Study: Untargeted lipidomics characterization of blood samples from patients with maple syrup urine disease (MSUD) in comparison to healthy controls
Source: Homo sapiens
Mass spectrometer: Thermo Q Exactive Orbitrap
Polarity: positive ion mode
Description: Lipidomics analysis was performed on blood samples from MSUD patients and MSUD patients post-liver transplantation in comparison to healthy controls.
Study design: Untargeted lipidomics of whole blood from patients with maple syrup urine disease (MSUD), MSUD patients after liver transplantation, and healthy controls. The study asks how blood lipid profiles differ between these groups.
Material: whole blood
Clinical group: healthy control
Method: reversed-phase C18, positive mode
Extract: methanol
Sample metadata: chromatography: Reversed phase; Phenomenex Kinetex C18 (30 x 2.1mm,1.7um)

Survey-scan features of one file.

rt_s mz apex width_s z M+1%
7 166.123 9.6e3 6 - -
7 432.280 7.7e3 5 - -
7 444.405 6.2e3 6 - -
7 281.248 7.7e3 3 - -
9 301.141 9.5e3 3 - -
9 610.540 7.3e3 5 - -
9 288.217 8.2e3 3 - -
9 251.047 7.6e3 6 - -
10 287.147 9.4e3 3 - -
10 288.253 8.4e3 3 - -
15 430.936 1.8e5 10 - -
16 508.935 2.4e5 7 - -
16 165.967 2.1e5 6 - -
16 280.897 2.1e5 6 - -
16 288.948 2.0e5 20 - -
16 386.842 1.9e5 9 - -
16 364.860 1.8e5 10 - -
17 674.943 2.5e5 5 - -
17 198.876 2.3e5 9 - -
17 395.205 2.1e5 7 - -
17 542.881 2.0e5 6 - -
17 980.846 1.9e5 6 - -
17 640.858 1.5e5 6 - -
18 270.957 2.4e5 11 - -
18 848.874 2.4e5 4 - -
18 792.829 2.4e5 5 - -
18 500.894 2.3e5 5 - -
18 690.918 2.3e5 5 - -
18 260.933 2.2e5 4 - -
18 214.850 2.1e5 9 - -
18 458.861 2.1e5 6 - -
18 174.896 1.9e5 12 - -
18 972.943 1.9e5 5 - -
18 174.482 1.9e5 5 - -
18 476.851 1.8e5 5 - -
18 304.942 1.8e5 5 - -
18 384.907 1.8e5 6 - -
18 484.922 1.7e5 6 - -
18 460.877 1.7e5 6 - -
18 1086.895 1.5e5 6 - -
18 210.873 1.5e5 6 - -
19 278.881 2.3e5 9 - -
19 766.785 1.9e5 5 - -
19 294.855 1.6e5 6 - -
19 598.872 1.5e5 6 - -
21 191.076 2.4e5 11 - -
21 223.024 2.1e5 9 - -
21 228.195 1.9e5 4 - -
22 209.009 1.3e5 8 - -
23 304.922 1.2e5 12 - -
23 387.971 7.7e4 9 - -
23 161.128 6.7e4 16 - -
24 429.240 1.1e5 19 - -
24 372.071 8.2e4 17 - -
26 342.263 1.7e5 6 - -
26 289.141 1.2e5 26 - -
26 130.086 7.5e4 26 - -
26 614.161 5.6e4 19 - -
26 383.965 5.5e4 9 - -
26 317.064 5.2e4 14 - -
26 421.198 4.6e4 5 - -
27 324.099 1.2e5 5 1 32
27 348.070 3.4e4 31 - -
27 309.095 3.4e4 14 - -
27 555.220 2.9e4 5 - -
27 345.131 2.3e4 21 - -
27 391.065 2.2e4 16 - -
28 286.143 1.8e5 5 - -
28 311.125 5.8e4 18 - -
28 574.290 5.0e4 9 - -
28 511.193 4.9e4 5 - -
28 267.099 4.7e4 18 - -
28 332.048 4.3e4 14 - -
28 204.123 3.8e4 21 - -
28 425.136 3.5e4 16 - -
28 331.151 3.5e4 18 - -
28 287.125 2.8e4 12 - -
28 255.099 2.7e4 18 - -
28 179.107 2.5e4 10 - -
30 469.162 2.0e5 8 1 22
30 269.128 1.7e5 7 1 17
30 349.054 1.4e5 35 - -
30 351.099 1.3e5 22 1 21
30 277.104 1.2e5 38 - -
30 406.235 9.4e4 5 - -
30 297.133 6.2e4 7 - -
30 231.099 6.0e4 23 - -
30 347.183 5.8e4 23 - -
30 322.992 4.9e4 40 - -
30 158.040 4.6e4 18 - -
30 351.013 4.2e4 20 - -
30 309.109 3.9e4 21 - -
30 536.334 3.9e4 5 - -
30 307.083 3.5e4 14 - -
30 277.084 2.9e4 16 - -
30 295.094 2.6e4 17 - -
30 287.089 2.4e4 17 - -
30 427.095 2.1e4 20 - -
31 350.015 2.0e5 32 - -
31 346.009 1.5e5 47 - -
31 349.017 1.1e5 32 - -
31 341.070 1.1e5 5 - -
31 133.097 9.6e4 26 - -
31 353.078 8.5e4 12 - -
31 356.279 6.3e4 4 - -
31 381.109 5.6e4 19 - -
31 349.007 3.8e4 25 - -
31 315.083 3.7e4 20 - -
31 327.120 3.3e4 18 - -
31 157.045 3.2e4 16 - -
31 301.141 3.2e4 30 - -
31 315.131 2.9e4 10 - -
31 337.104 2.8e4 13 - -
31 341.003 2.8e4 31 - -
31 269.078 2.5e4 20 - -
31 339.120 2.1e4 21 - -
31 247.094 2.1e4 18 - -
31 229.047 2.0e4 33 - -
31 367.151 2.0e4 16 - -
31 295.130 1.9e4 16 - -
31 364.964 1.9e4 12 - -
31 142.123 1.9e4 79 - -
31 366.961 1.8e4 8 - -
31 293.151 1.8e4 7 - -
31 217.082 1.7e4 9 - -
32 867.370 2.2e5 9 1 57
32 502.316 1.7e5 12 - -
32 382.235 1.3e5 5 - -
32 570.246 9.8e4 7 1 30
32 453.200 6.8e4 10 - -
32 317.115 6.6e4 19 - -
32 488.299 6.2e4 13 - -
32 460.268 5.9e4 12 - -
32 431.206 4.2e4 7 - -
32 190.003 4.1e4 18 - -
32 508.003 4.0e4 29 - -
32 283.094 3.8e4 21 - -
32 311.089 1.9e4 20 - -
32 272.017 1.8e4 30 - -
32 297.146 1.8e4 12 - -
34 381.251 2.2e5 7 - -
34 189.052 7.0e4 23 - -
34 428.036 6.7e4 34 - -
34 343.295 6.4e4 5 - -
34 140.068 5.5e4 40 - -
34 560.334 3.1e4 5 - -
34 453.209 2.7e4 12 - -
34 235.077 2.0e4 22 - -
34 283.993 1.9e4 33 - -
34 225.052 1.8e4 17 - -
34 302.019 1.8e4 17 - -
34 273.109 1.7e4 9 - -
34 164.128 1.4e4 39 - -
35 431.315 5.6e4 5 - -
35 352.224 4.6e4 5 - -
35 195.102 3.9e4 7 - -
35 499.114 2.2e4 8 - -
35 169.037 1.9e4 16 - -
35 168.990 1.6e4 21 - -
36 367.238 2.0e5 5 - -
36 456.167 1.9e5 10 1 19
36 445.246 1.8e5 7 1 25
36 434.207 9.2e4 5 - -
36 474.298 7.0e4 5 - -
36 409.174 5.1e4 5 - -
36 503.319 4.7e4 12 - -
36 500.300 4.1e4 9 - -
36 295.226 3.7e4 12 - -
36 277.216 3.1e4 10 - -
37 281.138 2.3e5 9 1 13
37 404.219 1.1e5 5 1 26
37 158.165 9.2e4 18 - -
37 551.144 5.2e4 9 - -
37 234.082 2.8e4 25 - -
37 489.303 2.4e4 10 - -
37 461.272 1.6e4 5 - -
37 327.023 1.5e4 17 - -
37 173.128 1.3e4 39 - -
39 535.170 5.2e4 10 - -
39 135.080 4.5e4 10 - -
39 516.331 3.4e4 12 - -
39 295.117 3.0e4 9 - -
39 519.196 2.4e4 9 - -
40 378.240 1.8e5 7 1 24
40 397.201 4.7e4 10 - -
40 467.182 4.5e4 7 - -
40 408.251 4.0e4 5 - -
40 487.280 2.6e4 5 - -
40 262.253 2.1e4 7 - -
40 463.341 1.2e4 25 - -
41 303.232 4.5e4 7 - -
41 369.182 4.3e4 5 - -
41 427.235 2.8e4 5 - -
43 223.064 2.0e5 8 - -
43 283.121 4.4e4 7 - -
43 264.090 3.0e4 5 - -
43 224.063 2.9e4 5 - -
43 373.322 2.3e4 22 - -
43 225.043 1.7e4 5 - -
44 153.064 1.3e4 33 - -
